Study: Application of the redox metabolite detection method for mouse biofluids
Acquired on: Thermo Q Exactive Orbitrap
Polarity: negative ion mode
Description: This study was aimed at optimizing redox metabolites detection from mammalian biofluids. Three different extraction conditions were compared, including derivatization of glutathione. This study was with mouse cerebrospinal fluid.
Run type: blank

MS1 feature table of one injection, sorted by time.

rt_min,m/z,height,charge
1.56,221.155,1.5e4,-
1.56,169.135,1.3e4,-
1.59,169.087,2.7e4,-
1.59,244.985,2.5e4,-
1.59,83.014,2.0e4,-
1.59,313.079,1.9e4,-
1.59,80.012,1.9e4,-
1.59,421.227,1.7e4,-
1.59,299.259,1.7e4,-
1.59,321.174,1.7e4,-
1.59,102.064,1.7e4,-
1.59,305.249,1.6e4,-
1.59,236.979,1.5e4,-
1.59,400.868,1.4e4,-
1.59,234.150,1.3e4,-
1.59,130.051,1.3e4,-
1.59,285.271,1.3e4,-
1.59,241.181,1.3e4,-
1.61,699.483,1.3e4,-
1.64,94.977,2.1e4,-
1.64,89.043,1.8e4,-
1.64,197.958,1.6e4,-
1.64,315.058,1.4e4,-
1.64,85.004,1.3e4,-
1.66,94.984,2.6e4,-
1.66,213.143,1.9e4,-
1.66,251.165,1.8e4,-
1.66,120.996,1.5e4,-
1.66,152.044,1.5e4,-
1.66,201.077,1.3e4,-
1.66,153.992,1.2e4,-
1.66,373.063,1.1e4,-
1.69,295.207,1.8e4,-
1.69,94.030,1.6e4,-
1.69,226.181,1.5e4,-
1.69,120.045,1.2e4,-
1.72,223.076,2.2e4,-
1.72,114.020,2.1e4,-
1.72,250.152,1.6e4,-
1.72,236.079,1.5e4,-
1.72,116.072,1.4e4,-
1.74,402.888,1.6e4,-
1.74,348.883,1.5e4,-
1.74,464.991,1.4e4,-
1.77,168.050,1.5e4,-
1.77,172.970,1.5e4,-
1.77,251.202,1.4e4,-
1.77,84.991,1.2e4,-
1.79,125.024,1.8e4,-
1.79,242.176,1.8e4,-
1.79,213.150,1.7e4,-
1.79,179.071,1.4e4,-
1.79,113.036,1.3e4,-
1.79,127.051,1.3e4,-
1.79,247.170,1.3e4,-
1.79,251.148,1.2e4,-
1.82,191.129,2.0e4,-
1.82,225.025,1.9e4,-
1.82,315.291,1.6e4,-
1.82,353.343,1.4e4,-
1.82,236.125,1.3e4,-
1.82,139.015,1.1e4,-
1.84,213.015,2.6e4,-
1.84,267.143,2.3e4,-
1.84,166.957,2.1e4,-
1.84,152.043,1.9e4,-
1.84,234.150,1.6e4,-
1.84,138.942,1.5e4,-
1.84,194.940,1.5e4,-
1.84,235.134,1.4e4,-
1.84,187.134,1.2e4,-
1.87,240.059,2.1e4,-
1.87,341.196,1.7e4,-
1.87,123.020,1.6e4,-
1.87,206.163,1.5e4,-
1.87,180.989,1.3e4,-
1.87,249.067,1.2e4,-
1.87,127.004,1.2e4,-
1.87,228.075,1.2e4,-
1.89,307.264,1.7e4,-
1.89,163.040,1.5e4,-
1.89,138.056,1.4e4,-
1.89,162.020,1.2e4,-
1.92,126.092,1.9e4,-
1.92,319.899,1.7e4,-
1.92,186.115,1.5e4,-
1.92,295.228,1.5e4,-
1.92,373.045,1.4e4,-
1.92,350.871,1.2e4,-
1.94,166.044,2.4e4,-
1.94,173.118,2.2e4,-
1.94,241.056,1.7e4,-
1.94,118.993,1.1e4,-
1.97,167.058,1.8e4,-
1.97,358.880,1.4e4,-
1.97,108.022,1.4e4,-
1.97,188.093,1.3e4,-
1.99,112.040,1.9e4,-
1.99,197.082,1.7e4,-
1.99,78.967,1.5e4,-
1.99,206.047,1.5e4,-
1.99,377.237,1.3e4,-
2.02,134.047,2.4e4,-
2.02,145.087,2.2e4,-
2.02,77.970,2.1e4,-
2.02,102.064,1.7e4,-
2.02,170.082,1.7e4,-
2.02,72.970,1.7e4,-
2.02,136.017,1.4e4,-
2.02,88.988,1.4e4,-
2.02,165.092,1.4e4,-
2.02,336.869,1.2e4,-
2.04,121.066,2.0e4,-
2.04,172.970,2.0e4,-
2.04,221.155,1.8e4,-
2.04,145.014,1.8e4,-
2.04,97.030,1.7e4,-
2.04,466.988,1.6e4,-
2.04,116.072,1.6e4,-
2.04,86.025,1.6e4,-
2.04,225.149,1.4e4,-
2.04,228.075,1.3e4,-
2.04,421.227,1.3e4,-
2.04,271.228,1.1e4,-
2.07,159.103,2.5e4,-
2.07,321.211,2.3e4,-
2.07,173.957,2.0e4,-
2.07,123.009,1.7e4,-
2.07,234.150,1.6e4,-
2.07,84.991,1.4e4,-
2.07,109.029,1.4e4,-
2.07,219.940,1.2e4,-
2.09,116.035,2.2e4,-
2.09,89.061,1.9e4,-
2.09,130.993,1.8e4,-
2.09,201.077,1.5e4,-
2.09,222.915,1.4e4,-
2.11,397.227,1.3e4,-
2.12,201.113,2.4e4,-
2.12,265.163,2.1e4,-
2.12,252.073,2.1e4,-
2.12,381.232,2.0e4,-
2.12,139.076,1.9e4,-
2.12,315.058,1.5e4,-
2.12,75.045,1.5e4,-
2.12,224.028,1.4e4,-
2.12,328.925,1.2e4,-
2.12,126.020,1.2e4,-
2.14,149.995,2.1e4,-
2.14,114.020,2.0e4,-
2.14,213.150,1.9e4,-
2.14,227.165,1.5e4,-
2.14,168.050,1.3e4,-
2.14,118.993,1.3e4,-
2.14,123.020,1.2e4,-
2.14,170.119,1.2e4,-
2.17,165.997,2.3e4,-
2.17,232.925,2.2e4,-
2.17,282.911,2.1e4,-
2.17,223.076,2.1e4,-
2.17,235.134,1.8e4,-
2.17,125.024,1.8e4,-
2.17,236.078,1.7e4,-
2.17,292.192,1.3e4,-
2.19,94.977,2.7e4,-
2.19,227.129,1.8e4,-
2.19,358.881,1.2e4,-
2.19,138.942,1.2e4,-
2.22,297.280,1.8e4,-
2.22,285.271,1.6e4,-
2.22,108.022,1.6e4,-
2.22,226.181,1.2e4,-
2.24,112.999,2.1e4,-
2.24,130.051,1.9e4,-
2.24,247.170,1.2e4,-
2.24,134.973,1.2e4,-
2.27,124.040,2.5e4,-
2.27,221.118,2.0e4,-
2.27,167.108,1.8e4,-
2.27,169.135,1.7e4,-
2.27,120.996,1.7e4,-
2.27,275.169,1.7e4,-
2.27,299.913,1.6e4,-
2.27,259.921,1.4e4,-
2.27,699.481,1.3e4,-
2.27,321.174,1.3e4,-
2.29,157.051,2.8e4,-
2.29,94.977,2.7e4,-
2.29,94.984,2.6e4,-
2.29,89.061,1.7e4,-
2.29,368.362,1.5e4,-
2.29,194.940,1.3e4,-
2.29,197.082,1.3e4,-
2.29,402.888,1.1e4,-
2.32,341.115,1.7e4,-
2.32,181.087,1.7e4,-
2.32,138.941,1.7e4,-
2.32,291.161,1.5e4,-
2.32,167.058,1.5e4,-
2.32,211.145,1.5e4,-
2.32,250.948,1.2e4,-
2.34,295.207,1.9e4,-
2.34,225.008,2.2e4,-
2.34,277.217,2.1e4,-
2.34,153.992,1.8e4,-
2.34,94.038,1.8e4,-
2.34,214.189,1.7e4,-
2.34,295.228,1.3e4,-
2.34,168.050,1.2e4,-
2.37,83.014,2.0e4,-
2.37,464.991,2.0e4,-
2.37,280.207,1.9e4,-
2.37,187.134,1.9e4,-
2.37,172.970,1.8e4,-
2.37,168.013,1.5e4,-
2.37,229.144,1.4e4,-
2.37,153.031,1.4e4,-
2.37,267.160,1.4e4,-
2.37,173.046,1.2e4,-
2.39,170.082,2.0e4,-
2.39,227.129,1.8e4,-
2.39,179.071,1.7e4,-
2.39,251.202,1.5e4,-
2.39,228.075,1.3e4,-
2.39,310.178,1.2e4,-
2.39,227.196,1.2e4,-
2.42,134.047,2.6e4,-
2.42,125.097,2.3e4,-
2.42,192.103,1.9e4,-
2.42,197.958,1.7e4,-
2.42,152.044,1.7e4,-
2.42,170.119,1.6e4,-
2.42,113.036,1.5e4,-
2.42,299.259,1.2e4,-
2.42,121.066,1.2e4,-
2.44,319.899,1.8e4,-
2.44,191.129,1.8e4,-
2.44,89.043,1.7e4,-
2.44,121.041,1.3e4,-
2.44,341.207,1.1e4,-
2.47,180.034,2.6e4,-
2.47,238.128,2.3e4,-
2.47,239.129,1.9e4,-
2.47,236.174,1.7e4,-
2.47,139.077,1.5e4,-
2.47,197.082,1.5e4,-
2.47,120.996,1.4e4,-
2.47,227.196,1.3e4,-
2.49,213.143,2.4e4,-
2.49,232.925,2.3e4,-
2.49,94.977,2.1e4,-
2.49,252.073,2.0e4,-
2.49,173.046,1.9e4,-
2.49,96.970,1.7e4,-
2.49,207.103,1.6e4,-
2.49,350.871,1.4e4,-
2.49,348.883,1.3e4,-
2.49,91.773,1.2e4,-
2.52,138.056,1.8e4,-
2.52,227.165,1.7e4,-
2.52,80.012,1.5e4,-
2.52,381.232,1.5e4,-
2.52,72.970,1.4e4,-
2.52,186.115,1.3e4,-
2.52,291.160,1.2e4,-
2.52,299.913,1.2e4,-
2.52,78.967,1.1e4,-
2.55,373.064,1.6e4,-
2.55,89.061,1.5e4,-
2.55,135.082,1.3e4,-
2.57,130.087,1.5e4,-
2.57,121.066,1.4e4,-
2.57,167.058,1.3e4,-
2.57,259.921,1.2e4,-
2.57,259.955,1.1e4,-
2.57,170.119,1.1e4,-
2.60,138.942,1.8e4,-
2.60,132.868,1.7e4,-
2.60,253.145,1.7e4,-
2.60,74.025,1.3e4,-
2.60,368.362,1.2e4,-
2.62,94.977,2.2e4,-
2.62,197.958,1.8e4,-
2.62,232.925,1.7e4,-
2.62,225.150,1.5e4,-
2.62,194.940,1.3e4,-
2.62,113.036,1.2e4,-
2.65,84.991,1.9e4,-
2.65,163.040,1.7e4,-
2.65,466.989,1.4e4,-
2.65,321.895,1.3e4,-
2.65,215.129,1.3e4,-
2.65,490.874,1.2e4,-
2.67,134.047,2.7e4,-
2.67,170.082,1.9e4,-
2.67,121.041,1.9e4,-
2.67,219.940,1.6e4,-
2.67,228.075,1.2e4,-
2.70,213.150,2.1e4,-
2.70,166.066,1.8e4,-
2.70,183.139,1.6e4,-
2.70,153.056,1.3e4,-
2.70,321.174,1.3e4,-
2.72,123.045,2.2e4,-
2.72,201.077,2.1e4,-
2.72,213.015,1.8e4,-
2.72,151.051,1.7e4,-
2.72,293.143,1.7e4,-
2.72,168.050,1.5e4,-
2.72,85.004,1.3e4,-
2.72,250.948,1.2e4,-
2.75,275.168,1.8e4,-
2.75,167.108,1.7e4,-
2.75,126.092,1.7e4,-
2.75,116.929,1.7e4,-
2.75,126.020,1.5e4,-
2.75,211.170,1.4e4,-
2.75,315.058,1.2e4,-
2.75,130.993,1.2e4,-
2.75,108.046,1.2e4,-
2.77,282.911,2.4e4,-
2.77,138.942,2.0e4,-
2.77,239.129,1.7e4,-
2.77,183.066,1.3e4,-
2.77,226.181,1.2e4,-
2.80,116.934,2.1e4,-
2.80,191.129,2.1e4,-
2.80,297.917,1.9e4,-
2.80,242.176,1.6e4,-
2.80,197.082,1.6e4,-
2.80,140.035,1.6e4,-
2.80,251.148,1.5e4,-
2.80,336.869,1.3e4,-
2.80,139.015,1.3e4,-
2.80,241.057,1.3e4,-
2.80,285.271,1.2e4,-
2.82,114.020,2.2e4,-
2.82,221.118,2.2e4,-
2.82,139.077,1.5e4,-
2.82,181.087,1.2e4,-
2.82,295.138,1.2e4,-
2.82,403.265,1.2e4,-
2.82,359.892,1.2e4,-
2.85,165.997,2.1e4,-
2.85,96.970,1.7e4,-
2.85,172.970,1.6e4,-
2.85,109.029,1.6e4,-
2.85,182.964,1.3e4,-
2.85,118.992,1.2e4,-
2.87,159.066,2.7e4,-
2.87,186.115,2.3e4,-
2.87,295.207,2.0e4,-
2.87,152.044,1.8e4,-
2.87,197.155,1.7e4,-
2.87,80.012,1.6e4,-
2.87,166.015,1.2e4,-
2.90,221.182,2.8e4,-
2.90,238.128,2.5e4,-
2.90,97.030,2.3e4,-
2.90,197.958,1.9e4,-
2.90,112.040,1.8e4,-
2.90,153.992,1.7e4,-
2.90,292.192,1.7e4,-
2.90,277.217,1.3e4,-
2.92,180.034,2.6e4,-
2.92,166.957,1.6e4,-
2.92,173.957,1.4e4,-
2.92,130.051,1.4e4,-
2.92,431.030,1.1e4,-
2.95,310.878,2.4e4,-
2.95,139.077,2.2e4,-
2.95,381.375,2.1e4,-
2.95,192.103,2.0e4,-
2.95,125.900,1.7e4,-
2.95,464.991,1.4e4,-
2.95,313.174,1.3e4,-
2.95,251.202,1.2e4,-
2.97,108.022,1.7e4,-
2.97,180.989,1.6e4,-
2.97,130.993,1.4e4,-
2.97,211.145,1.1e4,-
2.97,226.181,1.1e4,-
2.97,227.165,1.1e4,-
3.00,426.860,2.2e4,-
3.00,213.150,1.8e4,-
3.00,142.051,1.6e4,-
3.00,165.056,1.3e4,-
3.00,321.174,1.1e4,-
3.02,339.327,1.9e4,-
3.02,183.139,1.9e4,-
3.02,149.995,1.8e4,-
3.02,400.868,1.7e4,-
3.02,359.892,1.7e4,-
3.02,229.145,1.5e4,-
3.02,323.169,1.3e4,-
3.05,116.035,2.4e4,-
3.05,221.155,1.8e4,-
3.05,86.025,1.8e4,-
3.05,120.996,1.7e4,-
3.05,232.925,1.7e4,-
